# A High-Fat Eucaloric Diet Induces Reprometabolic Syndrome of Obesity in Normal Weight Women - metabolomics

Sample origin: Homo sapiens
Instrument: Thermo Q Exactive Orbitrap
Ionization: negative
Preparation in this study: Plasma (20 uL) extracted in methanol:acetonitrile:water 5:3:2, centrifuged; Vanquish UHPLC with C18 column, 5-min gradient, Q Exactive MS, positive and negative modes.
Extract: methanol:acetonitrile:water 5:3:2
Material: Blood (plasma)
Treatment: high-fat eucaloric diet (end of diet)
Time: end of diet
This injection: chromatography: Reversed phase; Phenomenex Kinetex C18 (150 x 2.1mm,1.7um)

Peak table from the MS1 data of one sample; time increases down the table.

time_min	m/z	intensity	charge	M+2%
0.55	463.987	1.3e5	-	-
0.55	408.988	1.3e5	-	-
0.55	383.485	1.3e5	-	-
0.55	358.980	1.2e5	-	-
0.55	149.011	1.2e5	-	-
0.55	417.946	1.1e5	-	-
0.55	434.972	9.9e4	-	-
0.55	515.992	9.5e4	-	-
0.55	381.487	9.2e4	-	-
0.55	184.942	9.0e4	-	-
0.55	485.979	8.7e4	-	-
0.55	302.982	8.7e4	-	-
0.55	491.488	7.8e4	-	-
0.55	458.996	5.5e4	-	-
0.55	168.041	4.7e4	-	-
0.56	199.969	3.9e5	-	-
0.56	329.483	3.6e5	-	-
0.56	354.986	3.0e5	-	-
0.56	328.485	2.9e5	-	-
0.56	356.983	2.7e5	-	-
0.56	106.921	2.4e5	-	-
0.56	193.035	1.5e5	-	-
0.56	415.948	1.4e5	-	-
0.56	91.965	1.3e5	-	-
0.56	208.934	1.2e5	-	-
0.56	190.038	7.4e4	-	-
0.56	422.480	5.9e4	-	-
0.56	250.976	3.8e5	-	-
0.56	123.948	3.5e5	-	-
0.56	330.482	3.4e5	-	-
0.56	274.105	3.1e5	-	-
0.56	462.990	2.8e5	-	-
0.56	355.985	2.3e5	-	-
0.56	160.061	1.9e5	-	-
0.56	167.996	1.4e5	-	-
0.56	116.003	1.3e5	-	-
0.56	351.977	1.2e5	-	-
0.56	180.859	1.1e5	-	-
0.56	252.974	1.1e5	-	-
0.56	360.998	1.1e5	-	-
0.56	201.802	1.0e5	-	-
0.56	517.990	8.4e4	-	-
0.56	177.859	8.3e4	-	-
0.56	110.916	7.8e4	-	-
0.56	146.966	7.6e4	-	-
0.56	487.975	7.6e4	-	-
0.56	222.010	7.2e4	-	-
0.56	176.858	6.3e4	-	-
0.56	295.005	6.2e4	-	-
0.56	169.006	5.4e4	-	-
0.56	182.056	5.1e4	-	-
0.56	158.846	4.9e4	-	-
0.57	100.998	3.0e5	-	-
0.57	182.031	1.5e5	-	-
0.57	286.026	1.4e5	-	-
0.57	190.892	1.2e5	-	-
0.57	200.931	1.1e5	-	-
0.57	489.492	1.0e5	-	-
0.57	375.985	9.7e4	-	-
0.57	192.889	8.4e4	-	-
0.57	436.487	8.2e4	-	-
0.57	189.040	7.8e4	-	-
0.57	353.987	6.9e4	-	-
0.57	171.040	6.3e4	-	-
0.57	762.949	6.2e4	-	-
0.57	94.003	6.0e4	-	-
0.57	405.960	5.6e4	-	-
0.57	142.025	5.4e4	-	-
0.57	112.003	4.5e4	-	-
0.57	179.860	3.6e4	-	-
0.58	154.868	3.8e5	-	-
0.58	288.998	3.6e5	-	-
0.58	157.862	3.1e5	-	-
0.58	156.865	2.3e5	-	-
0.58	176.836	1.9e5	-	-
0.58	156.924	1.8e5	-	-
0.58	132.885	1.8e5	-	-
0.58	140.011	1.1e5	-	-
0.58	168.831	1.0e5	-	-
0.58	284.993	9.1e4	-	-
0.58	173.842	8.3e4	-	-
0.58	198.934	7.8e4	-	-
0.58	175.839	7.4e4	-	-
0.58	366.985	7.1e4	-	-
0.58	171.003	6.9e4	-	-
0.58	177.040	6.2e4	-	-
0.58	204.004	6.1e4	-	-
0.58	84.019	5.2e4	-	-
0.58	165.837	3.8e5	-	-
0.58	439.928	3.3e5	-	-
0.58	195.050	3.1e5	-	-
0.58	724.975	1.9e5	-	-
0.58	151.873	1.8e5	-	-
0.58	130.050	1.8e5	-	-
0.58	96.921	1.6e5	-	-
0.58	688.997	1.3e5	1	-
0.58	369.983	1.2e5	-	-
0.58	167.833	1.2e5	-	-
0.58	181.000	1.1e5	-	-
0.58	760.952	1.0e5	-	-
0.58	96.019	1.0e5	-	-
0.58	152.001	1.0e5	-	-
0.58	108.901	7.5e4	-	-
0.58	158.938	7.2e4	-	-
0.58	139.025	6.4e4	-	-
0.58	138.066	5.5e4	-	-
0.58	170.056	5.2e4	-	-
0.58	100.932	4.9e4	-	-
0.58	193.073	4.3e4	-	-
0.58	479.897	3.7e4	-	-
0.59	296.038	4.1e5	-	-
0.59	136.050	4.1e5	-	-
0.59	176.874	3.9e5	-	-
0.59	137.873	3.8e5	-	-
0.59	84.008	3.6e5	-	-
0.59	91.002	3.3e5	-	-
0.59	224.979	3.3e5	-	-
0.59	107.024	3.2e5	-	-
0.59	95.024	3.0e5	-	-
0.59	105.018	2.8e5	-	-
0.59	266.947	2.7e5	-	-
0.59	139.870	2.7e5	-	-
0.59	166.012	2.6e5	-	-
0.59	99.924	2.1e5	-	-
0.59	112.998	2.0e5	-	-
0.59	110.035	2.0e5	-	-
0.59	199.010	2.0e5	-	-
0.59	165.040	1.9e5	-	-
0.59	129.029	1.7e5	-	-
0.59	217.003	1.6e5	-	-
0.59	403.950	1.4e5	-	-
0.59	90.018	1.4e5	-	-
0.59	124.014	1.4e5	-	-
0.59	169.863	1.2e5	-	-
0.59	463.954	1.2e5	-	-
0.59	172.946	1.1e5	-	-
0.59	152.883	1.0e5	-	-
0.59	125.000	9.8e4	-	-
0.59	142.050	9.6e4	-	-
0.59	112.014	9.6e4	-	-
0.59	139.050	9.2e4	-	-
0.59	710.980	8.7e4	-	-
0.59	163.061	8.3e4	-	-
0.59	150.066	8.3e4	-	-
0.59	726.973	7.3e4	-	-
0.59	152.937	6.9e4	-	-
0.59	121.013	6.8e4	-	-
0.59	118.040	6.4e4	-	-
0.59	139.001	6.2e4	-	-
0.59	120.019	5.5e4	-	-
0.59	65.997	5.4e4	-	-
0.59	132.056	5.1e4	-	-
0.59	693.005	4.8e4	-	-
0.59	255.233	4.6e4	-	-
0.59	80.024	4.3e4	-	-
0.59	153.030	4.1e4	-	-
0.59	293.992	4.0e4	-	-
0.59	127.000	3.1e5	-	-
0.59	201.025	2.8e5	-	-
0.59	146.982	2.1e5	-	-
0.59	234.976	2.1e5	-	-
0.59	187.009	2.0e5	-	-
0.59	118.898	1.7e5	-	-
0.59	143.045	1.4e5	-	-
0.59	349.006	1.3e5	-	-
0.59	110.023	1.2e5	-	-
0.59	235.974	1.1e5	-	-
0.59	165.004	1.1e5	-	-
0.59	443.921	9.9e4	-	-
0.59	123.019	9.4e4	-	-
0.59	138.889	9.3e4	-	-
0.59	213.879	8.6e4	-	-
0.59	236.971	7.6e4	-	-
0.59	164.046	7.6e4	-	-
0.59	220.960	7.5e4	-	-
0.59	126.018	7.0e4	-	-
0.59	209.045	6.8e4	-	-
0.59	120.055	6.7e4	-	-
0.59	210.931	6.6e4	-	-
0.59	459.913	6.6e4	-	-
0.59	221.958	5.8e4	-	-
0.59	221.121	5.2e4	-	-
0.59	111.055	5.1e4	-	-
0.59	169.952	4.7e4	-	-
0.59	267.967	3.9e4	-	-
0.60	181.036	3.7e5	-	-
0.60	321.966	3.6e5	-	-
0.60	171.077	3.2e5	-	-
0.60	98.965	3.2e5	-	-
0.60	73.028	3.1e5	-	-
0.60	177.033	3.1e5	-	-
0.60	105.959	2.7e5	-	-
0.60	112.984	2.5e5	-	-
0.60	254.990	2.2e5	-	-
0.60	73.969	2.2e5	-	-
0.60	260.024	2.1e5	-	-
0.60	144.011	1.8e5	-	-
0.60	124.039	1.8e5	-	-
0.60	181.050	1.7e5	-	-
0.60	159.893	1.5e5	-	-
